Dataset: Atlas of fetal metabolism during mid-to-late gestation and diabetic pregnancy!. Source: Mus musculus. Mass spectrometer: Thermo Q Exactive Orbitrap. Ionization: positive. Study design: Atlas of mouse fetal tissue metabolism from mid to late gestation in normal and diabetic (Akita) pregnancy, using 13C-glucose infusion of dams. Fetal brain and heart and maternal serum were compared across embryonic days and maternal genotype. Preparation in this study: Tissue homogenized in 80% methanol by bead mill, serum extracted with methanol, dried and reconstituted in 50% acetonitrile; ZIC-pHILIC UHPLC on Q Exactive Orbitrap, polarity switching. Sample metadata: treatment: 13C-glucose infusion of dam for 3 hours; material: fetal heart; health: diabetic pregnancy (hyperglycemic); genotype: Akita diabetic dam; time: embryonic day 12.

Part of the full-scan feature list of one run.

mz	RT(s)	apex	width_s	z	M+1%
212.0902	1437	5.2e4	36	-	-
214.9828	1437	2.0e4	140	-	-
210.0277	1437	1.4e4	129	-	-
207.0169	1437	1.4e4	154	-	-
198.0077	1437	6.2e3	140	-	-
196.9944	1437	5.4e3	108	-	-
181.0138	1437	4.5e3	87	-	-
139.9874	1437	3.7e3	22	-	-
116.1069	1437	3.5e3	22	-	-
181.9964	1440	8.1e3	162	-	-
209.0120	1440	5.7e3	98	-	-
322.0352	1440	5.6e3	98	-	-
183.0170	1440	4.5e3	72	-	-
230.1297	1440	4.3e3	22	-	-
89.0712	1440	3.5e3	47	-	-
218.1094	1440	3.4e3	36	-	-
194.1531	1444	8.3e3	58	-	-
119.0854	1444	3.8e3	54	-	-
371.3138	1444	3.6e3	22	-	-
216.9415	1444	3.4e3	36	-	-
294.1319	1448	3.9e3	58	-	-
183.9918	1448	3.5e3	36	-	-
194.9967	1451	3.7e4	147	-	-
373.0230	1451	5.6e3	147	-	-
244.2623	1451	5.3e3	36	-	-
421.3201	1451	4.5e3	54	-	-
215.1380	1451	3.6e3	22	-	-
127.0750	1451	3.3e3	40	-	-
195.1372	1455	3.4e3	36	-	-
245.2098	1459	3.9e3	29	-	-
111.0804	1459	3.4e3	47	-	-
322.9085	1462	4.5e3	86	-	-
212.0687	1462	4.1e3	29	-	-
161.1166	1462	3.6e3	22	-	-
404.2044	1466	3.7e3	58	-	-
138.0909	1470	4.4e3	87	-	-
209.0594	1470	4.2e3	40	-	-
237.1846	1473	3.5e3	29	-	-
212.0112	1477	3.0e4	15	-	-
171.1199	1477	6.4e3	97	-	-
226.1215	1477	4.9e3	29	-	-
193.1581	1477	3.7e3	33	-	-
297.2410	1477	3.6e3	29	-	-
211.0959	1480	3.9e3	43	-	-
306.2985	1480	3.4e3	33	-	-
205.1428	1484	4.2e3	94	-	-
208.1902	1488	4.5e3	62	-	-
264.2519	1488	4.1e3	33	-	-
195.1372	1488	3.9e3	29	-	-
331.1719	1488	3.6e3	47	-	-
380.3351	1488	3.3e3	22	-	-
258.2780	1491	4.6e3	21	-	-
179.1060	1491	4.2e3	47	-	-
231.1582	1491	4.1e3	108	-	-
241.1788	1491	3.8e3	108	-	-
269.2098	1495	4.3e3	76	-	-
209.1526	1499	4.7e3	111	-	-
199.1322	1499	4.0e3	25	-	-
280.1530	1499	3.9e3	94	-	-
212.0702	1502	5.7e3	39	-	-
424.3610	1502	4.7e3	80	-	-
161.1167	1502	4.0e3	61	-	-
285.1792	1502	3.8e3	72	-	-
212.0121	1506	4.7e4	39	-	-
171.0528	1506	1.3e4	39	-	-
171.1198	1506	7.8e3	78	-	-
324.1426	1506	4.5e3	137	-	-
254.1487	1506	4.4e3	76	-	-
210.1849	1506	3.7e3	32	-	-
171.1038	1509	5.2e3	112	-	-
245.2098	1509	4.3e3	95	-	-
199.0961	1509	4.2e3	160	-	-
268.1530	1509	4.2e3	101	-	-
228.0058	1509	3.8e3	18	-	-
232.1898	1509	3.8e3	40	-	-
159.1487	1513	7.9e3	207	-	-
341.2166	1513	6.8e3	187	-	-
452.3925	1513	4.7e3	89	-	-
409.2427	1513	4.5e3	122	-	-
225.1836	1513	4.4e3	119	-	-
309.1793	1513	4.1e3	40	-	-
171.1039	1517	5.9e3	183	-	-
229.1259	1517	4.9e3	162	-	-
230.2469	1520	5.2e4	43	1	14
194.1533	1520	1.0e4	50	-	-
316.0674	1520	5.5e3	189	-	-
296.2569	1520	4.6e3	154	-	-
190.1157	1520	4.4e3	74	-	-
241.1437	1520	4.2e3	101	-	-
312.1427	1520	3.9e3	29	-	-
193.1427	1524	4.5e3	140	-	-
333.1879	1524	4.0e3	21	-	-
210.9297	1524	3.9e3	25	-	-
240.1348	1524	3.8e3	32	-	-
120.0807	1527	3.7e3	39	-	-
195.1128	1527	3.6e3	43	-	-
212.0525	1531	1.0e4	79	-	-
171.1198	1531	7.8e3	14	-	-
135.1164	1531	7.1e3	227	-	-
212.1782	1534	2.9e4	21	-	-
323.1683	1534	5.2e3	203	-	-
170.0807	1534	4.1e3	57	-	-
394.0439	1534	3.6e3	108	-	-
304.2985	1538	1.4e4	57	-	-
177.0852	1538	4.8e3	85	-	-
241.2154	1538	4.3e3	122	-	-
179.1060	1538	3.8e3	67	-	-
144.0803	1541	4.4e3	39	-	-
234.1700	1541	4.1e3	60	-	-
129.0655	1545	4.9e3	46	-	-
201.1477	1545	4.3e3	67	-	-
361.1738	1545	3.7e3	46	-	-
212.1751	1548	3.4e4	53	-	-
190.1432	1552	4.6e3	70	-	-
140.0701	1552	4.6e3	178	-	-
122.0963	1552	4.4e3	25	-	-
116.1069	1552	3.6e3	35	-	-
212.0585	1556	3.7e4	35	-	-
212.1266	1556	3.7e4	39	-	-
202.2158	1556	2.5e4	43	-	-
212.0509	1556	1.3e4	14	-	-
196.1172	1559	5.3e3	262	-	-
208.1904	1559	4.8e3	32	-	-
205.1428	1559	4.2e3	56	-	-
260.1481	1559	4.0e3	38	-	-
240.1219	1559	3.4e3	39	-	-
490.9779	1563	6.8e3	42	-	-
294.1320	1563	4.7e3	74	-	-
280.1531	1563	4.2e3	25	-	-
228.2676	1566	8.4e3	102	-	-
171.1059	1566	5.7e3	49	-	-
212.0736	1570	1.1e4	50	-	-
212.1181	1570	8.9e3	63	-	-
185.1278	1570	4.5e3	60	-	-
315.1480	1573	5.0e3	98	-	-
79.0294	1573	4.6e3	63	-	-
247.2257	1577	5.1e3	231	-	-
319.1649	1577	4.3e3	196	-	-
223.1680	1577	4.2e3	95	-	-
164.0913	1577	3.9e3	28	-	-
144.0804	1577	3.7e3	52	-	-
268.1530	1580	5.5e3	49	-	-
214.2520	1580	5.4e3	102	-	-
141.0654	1580	4.8e3	56	-	-
232.1899	1580	4.0e3	28	-	-
380.3352	1580	3.9e3	42	-	-
421.1714	1580	3.8e3	14	-	-
193.1427	1584	4.2e3	52	-	-
212.1788	1587	2.3e4	38	-	-
213.1948	1587	4.9e3	49	-	-
147.1123	1587	4.3e3	116	-	-
200.2365	1590	7.9e3	112	-	-
309.1795	1601	4.8e3	108	-	-
225.1837	1601	3.8e3	21	-	-
158.1899	1604	3.1e4	76	-	-
214.2160	1604	6.5e3	52	-	-
211.1432	1604	5.2e3	231	-	-
153.0502	1604	4.7e3	52	-	-
103.0867	1604	4.5e3	21	-	-
174.1847	1604	3.9e3	24	-	-
116.1069	1608	4.8e3	38	-	-
215.1381	1612	4.9e3	31	-	-
138.0545	1612	4.2e3	38	-	-
155.0809	1615	4.5e3	73	-	-
186.2211	1618	3.7e4	208	1	14
89.0712	1618	4.4e3	42	-	-
596.2886	1618	3.7e3	52	-	-
212.1289	1622	4.5e4	66	-	-
212.1109	1622	9.6e3	136	-	-
234.1159	1622	5.8e3	97	-	-
421.1984	1622	4.0e3	77	-	-
180.1126	1622	4.0e3	31	-	-
205.1177	1622	3.6e3	28	-	-
243.1944	1625	5.8e3	228	-	-
273.1431	1625	4.4e3	38	-	-
205.1428	1625	4.0e3	35	-	-
388.3403	1629	3.9e3	42	-	-
161.1167	1632	4.5e3	90	-	-
260.1481	1632	3.7e3	31	-	-
268.1531	1635	4.0e3	35	-	-
212.0612	1639	4.2e4	28	-	-
252.2059	1639	5.0e3	45	-	-
194.1284	1639	4.9e3	45	-	-
496.4184	1642	4.4e3	27	-	-
204.0859	1646	4.6e3	35	-	-
258.2053	1646	4.4e3	31	-	-
240.1221	1646	4.2e3	20	-	-
170.0806	1653	4.3e3	24	-	-
421.3201	1656	5.3e3	157	-	-
212.0667	1660	8.8e3	62	-	-
212.0133	1667	4.5e4	27	-	-
118.0906	1667	4.2e3	24	-	-
212.1780	1673	4.3e4	17	-	-
